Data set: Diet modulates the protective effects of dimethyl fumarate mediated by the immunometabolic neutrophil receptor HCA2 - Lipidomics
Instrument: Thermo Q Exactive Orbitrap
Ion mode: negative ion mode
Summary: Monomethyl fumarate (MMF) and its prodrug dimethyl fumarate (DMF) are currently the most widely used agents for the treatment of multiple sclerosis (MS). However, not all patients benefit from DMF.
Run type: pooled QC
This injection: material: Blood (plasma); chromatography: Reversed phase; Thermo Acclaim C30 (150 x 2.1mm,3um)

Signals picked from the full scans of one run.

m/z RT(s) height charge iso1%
1283.7871 2075 2.8e4 - -
1037.8249 2075 2.7e4 1 64
1554.7379 2078 2.9e4 - -
964.7440 2078 2.7e4 - -
872.6162 2081 3.6e4 - -
662.4179 2081 3.4e4 - -
817.5573 2083 2.8e4 - -
798.8459 2098 2.7e4 - -
997.8077 2099 3.5e4 - -
924.7873 2102 2.8e4 - -
502.7807 2106 3.0e4 - -
992.7742 2106 2.9e4 - -
553.8041 2107 2.9e4 - -
762.4899 2108 3.9e4 - -
722.4312 2108 3.9e4 1 50
650.3631 2109 5.5e4 - -
684.7473 2109 4.3e4 - -
690.4135 2109 3.0e4 - -
793.8410 2113 5.1e4 - -
997.8268 2117 3.6e4 - -
1337.7565 2117 3.3e4 - -
840.8723 2117 3.1e4 - -
488.8289 2120 5.7e4 - -
688.4307 2120 4.2e4 - -
555.8392 2120 2.8e4 - -
1114.7338 2123 3.3e4 - -
1065.8000 2124 3.9e4 - -
701.4453 2124 2.8e4 - -
997.8064 2125 3.2e4 - -
818.8333 2125 2.9e4 - -
733.4631 2133 6.3e4 - -
746.5122 2133 3.0e4 - -
648.3659 2134 1.6e5 - -
742.4890 2134 1.3e5 - -
771.5232 2134 5.0e4 1 30
696.3971 2134 3.9e4 1 38
997.8247 2134 2.8e4 - -
834.8498 2139 2.8e4 - -
1272.7592 2140 3.0e4 - -
988.7933 2144 3.4e4 - -
1486.7514 2147 2.9e4 - -
997.8287 2148 3.7e4 - -
1051.7776 2151 2.8e4 - -
756.5409 2163 4.6e4 - -
521.8922 2164 3.8e4 - -
761.4941 2165 5.0e4 - -
453.9046 2165 3.0e4 - -
930.8353 2167 2.8e4 - -
581.8714 2172 3.2e4 - -
861.8286 2173 3.9e4 - -
736.8301 2176 2.9e4 - -
1011.8424 2177 3.1e4 - -
1066.8087 2180 2.9e4 - -
638.8212 2184 6.0e4 - -
816.5539 2184 5.4e4 - -
910.7718 2184 4.7e4 - -
1056.7796 2184 3.2e4 - -
770.8643 2192 2.8e4 - -
634.8890 2193 3.5e4 - -
600.8546 2193 2.7e4 - -
570.8334 2194 4.8e4 - -
688.7411 2194 4.5e4 - -
896.7552 2194 2.8e4 - -
571.8502 2196 2.0e5 1 17
352.8537 2196 1.9e5 - -
714.4576 2196 1.8e5 1 49
704.4286 2196 1.7e5 1 51
658.3947 2196 1.7e5 1 45
366.8693 2196 1.6e5 - -
585.8658 2196 1.1e5 1 21
438.0986 2196 1.0e5 - -
770.5202 2196 1.0e5 - -
514.8005 2196 1.0e5 - -
366.9057 2196 9.6e4 - -
678.3946 2196 9.4e4 - -
434.8569 2196 9.4e4 - -
700.4783 2196 8.9e4 - -
670.7315 2196 7.4e4 1 35
728.5096 2196 6.7e4 - -
537.7693 2196 6.7e4 - -
684.7474 2196 6.2e4 - -
656.7164 2196 5.7e4 - -
674.7254 2196 5.7e4 - -
502.8448 2196 5.2e4 - -
687.7602 2196 5.0e4 - -
734.4585 2196 4.9e4 - -
638.3371 2196 4.8e4 1 34
668.3657 2196 4.8e4 1 44
569.8543 2196 4.7e4 - -
728.4735 2196 4.3e4 - -
556.8166 2196 4.2e4 - -
789.5256 2196 4.2e4 1 80
755.7474 2196 4.2e4 - -
528.8164 2196 4.2e4 - -
380.8851 2196 3.9e4 - -
599.8816 2196 3.8e4 - -
701.7757 2196 3.3e4 - -
583.8706 2196 3.3e4 - -
750.4626 2196 3.0e4 - -
660.7106 2196 3.0e4 - -
702.7566 2196 3.0e4 - -
448.8728 2196 2.9e4 - -
497.8131 2196 2.9e4 - -
350.8585 2196 2.9e4 - -
465.7872 2196 2.7e4 - -
584.8484 2196 2.7e4 - -
624.8045 2197 6.9e4 - -
706.8093 2200 4.2e4 - -
842.7838 2200 3.8e4 - -
760.7797 2200 3.2e4 - -
1146.8142 2203 3.3e5 1 18
1268.7728 2203 2.9e5 1 46
1037.8253 2203 2.5e5 - -
969.8374 2203 2.4e5 - -
1214.8009 2203 2.4e5 1 32
1404.7444 2203 2.3e5 - -
1071.8186 2203 2.3e5 - -
1105.8121 2203 2.2e5 1 31
1003.8315 2203 2.2e5 - -
1098.8044 2203 2.2e5 - -
383.9819 2203 2.1e5 - -
1350.7751 2203 2.1e5 - -
1336.7598 2203 2.1e5 - -
1030.8160 2203 2.0e5 - -
935.8434 2203 2.0e5 - -
1282.7884 2203 2.0e5 1 48
1173.7996 2203 1.9e5 - -
1139.8069 2203 1.8e5 - -
458.0006 2203 1.8e5 - -
1472.7349 2203 1.6e5 - -
867.8562 2203 1.6e5 - -
1275.7773 2203 1.6e5 - -
888.8803 2203 1.5e5 - -
833.8617 2203 1.5e5 - -
1418.7649 2203 1.4e5 - -
1207.7939 2203 1.4e5 - -
1241.7869 2203 1.4e5 - -
962.8286 2203 1.4e5 - -
826.8545 2203 1.4e5 - -
384.9351 2203 1.4e5 - -
758.8666 2203 1.4e5 - -
752.9038 2203 1.3e5 - -
1486.7510 2203 1.3e5 - -
799.8688 2203 1.2e5 - -
976.8450 2203 1.2e5 - -
894.8418 2203 1.2e5 - -
901.8502 2203 1.2e5 - -
1309.7754 2203 1.2e5 1 46
697.8873 2203 1.2e5 - -
1024.8566 2203 1.2e5 - -
616.9293 2203 1.1e5 - -
820.8922 2203 1.1e5 - -
1540.7212 2203 1.1e5 - -
1234.7813 2203 1.1e5 - -
1302.7637 2203 1.1e5 - -
731.8815 2203 1.0e5 - -
1092.8416 2203 1.0e5 1 30
956.8702 2203 9.8e4 - -
684.9168 2203 9.7e4 - -
690.8792 2203 9.6e4 - -
1438.7427 2203 9.2e4 - -
532.0202 2203 8.4e4 - -
1452.7556 2203 7.9e4 - -
548.9415 2203 6.4e4 - -
1432.7749 2203 6.1e4 - -
1228.8151 2203 6.1e4 - -
1038.3259 2203 5.7e4 - -
1160.8273 2203 5.6e4 - -
759.3674 2203 5.6e4 - -
672.8593 2203 5.0e4 - -
1296.7980 2203 5.0e4 - -
840.8703 2203 4.6e4 - -
772.8827 2203 3.5e4 - -
765.8744 2206 1.4e5 - -
1112.8179 2206 1.2e5 - -
1044.8346 2206 1.1e5 - -
1038.8143 2206 9.1e4 - -
902.8371 2206 7.9e4 - -
1174.7881 2206 7.7e4 - -
916.8529 2206 6.3e4 - -
740.8481 2206 5.5e4 - -
793.3607 2206 5.2e4 - -
1460.7481 2206 4.1e4 - -
668.8419 2206 3.8e4 - -
974.8224 2206 2.7e4 - -
830.8383 2208 2.6e5 - -
694.8629 2208 2.5e5 - -
898.8258 2208 2.2e5 - -
558.8874 2208 1.7e5 - -
966.8127 2208 1.3e5 - -
1034.8011 2208 9.5e4 - -
782.9154 2208 7.9e4 - -
1116.8035 2208 6.0e4 - -
714.9281 2208 4.8e4 - -
832.8468 2208 4.0e4 - -
1306.7539 2208 3.4e4 - -
762.8506 2209 2.9e5 - -
626.8753 2209 2.5e5 - -
698.8745 2209 9.0e4 - -
630.8870 2209 8.1e4 - -
